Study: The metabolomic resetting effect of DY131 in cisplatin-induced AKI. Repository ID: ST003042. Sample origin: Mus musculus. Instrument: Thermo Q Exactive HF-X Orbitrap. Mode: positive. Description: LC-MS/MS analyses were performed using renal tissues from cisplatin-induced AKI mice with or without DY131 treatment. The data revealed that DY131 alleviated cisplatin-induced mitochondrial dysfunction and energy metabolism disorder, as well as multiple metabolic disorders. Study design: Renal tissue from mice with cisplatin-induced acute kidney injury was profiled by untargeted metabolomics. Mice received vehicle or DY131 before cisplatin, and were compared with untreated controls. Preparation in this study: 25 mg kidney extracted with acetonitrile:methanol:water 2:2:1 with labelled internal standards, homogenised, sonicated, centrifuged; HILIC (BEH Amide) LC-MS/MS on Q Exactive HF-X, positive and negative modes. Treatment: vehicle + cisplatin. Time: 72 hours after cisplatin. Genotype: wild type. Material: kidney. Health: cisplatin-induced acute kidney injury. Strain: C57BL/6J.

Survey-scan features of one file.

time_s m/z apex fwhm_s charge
393 86.1 2.1e6 4 -
393 87.0 2.0e6 4 1
393 302.2 7.1e5 4 1
393 255.1 5.4e5 9 -
394 258.1 7.0e5 4 1
394 231.2 6.2e5 5 -
395 147.1 5.7e7 6 1
395 130.0 3.3e7 6 1
395 84.0 6.4e6 6 1
395 169.1 4.6e6 6 -
395 318.2 4.2e6 4 1
395 171.1 3.4e6 6 1
395 185.0 1.3e6 6 -
395 101.1 1.0e6 6 -
395 191.0 7.0e5 6 -
396 261.1 1.8e6 4 -
396 244.1 1.7e6 4 1
396 214.1 1.5e6 11 1
396 283.1 1.4e6 5 1
396 299.1 6.7e5 5 -
397 199.0 7.5e5 6 -
398 146.1 2.0e7 4 -
398 358.2 1.4e6 4 1
399 360.2 8.5e6 5 1
399 228.1 2.1e6 15 -
399 211.1 5.0e5 6 -
399 234.1 4.5e5 3 -
400 176.1 6.0e6 5 1
400 106.0 5.4e5 8 -
401 136.1 2.4e6 9 -
401 302.2 1.3e6 4 -
401 133.1 1.3e6 6 -
401 346.2 8.5e5 4 -
402 175.1 2.9e6 4 -
402 330.2 7.6e5 3 1
402 304.2 6.4e7 4 1
402 170.1 2.0e6 5 -
402 332.2 1.2e6 4 -
404 160.1 1.7e8 5 1
404 159.6 6.0e5 5 -
406 125.0 1.6e6 5 -
406 99.0 5.5e5 5 -
407 258.1 4.4e8 5 1
407 104.1 1.3e7 5 1
407 516.2 6.8e6 5 1
407 184.1 4.9e6 5 -
407 772.3 2.5e6 4 -
407 794.3 1.2e6 4 -
407 257.0 8.4e5 5 -
407 86.1 6.1e5 5 -
407 166.0 5.5e5 5 -
408 226.1 8.9e6 7 1
408 537.2 3.3e6 5 1
408 483.2 8.3e5 5 -
408 553.2 5.9e5 4 -
409 280.1 1.2e7 5 1
409 296.1 2.9e6 5 -
409 204.1 9.3e5 4 -
409 346.2 9.0e5 4 -
409 336.1 8.0e5 4 -
409 221.0 6.4e5 5 -
409 186.1 5.8e5 5 -
410 288.1 4.1e6 5 1
410 189.1 1.8e6 4 -
410 195.1 6.5e5 4 -
410 348.2 5.7e5 4 -
411 302.2 3.0e6 4 -
411 334.2 1.5e7 4 1
411 147.1 3.5e6 6 -
411 244.1 1.1e6 3 -
412 248.1 7.6e6 4 1
412 332.2 4.1e6 3 -
413 159.1 8.8e5 5 -
413 255.1 6.2e5 5 -
414 216.1 2.8e7 4 1
414 333.2 1.9e6 5 -
414 238.0 1.6e6 5 -
414 176.1 1.3e6 5 -
414 198.1 1.2e6 4 -
414 431.1 1.1e6 4 -
414 132.1 6.7e5 8 -
414 111.1 5.0e5 12 -
415 574.1 1.0e6 4 -
415 348.2 9.4e5 4 -
416 326.1 7.2e5 5 -
416 364.1 4.9e5 13 -
416 348.1 4.8e5 5 -
417 290.2 2.1e8 5 1
419 148.1 1.1e8 4 1
419 130.0 2.2e7 5 1
419 84.0 1.3e7 4 1
419 102.1 5.5e6 4 1
419 171.1 2.1e6 5 -
419 154.1 9.3e5 5 -
420 786.2 6.7e5 4 1
421 332.2 6.6e6 4 1
421 378.2 1.3e6 4 -
422 276.1 7.1e7 4 1
422 175.1 1.7e6 5 -
422 262.1 1.6e6 4 -
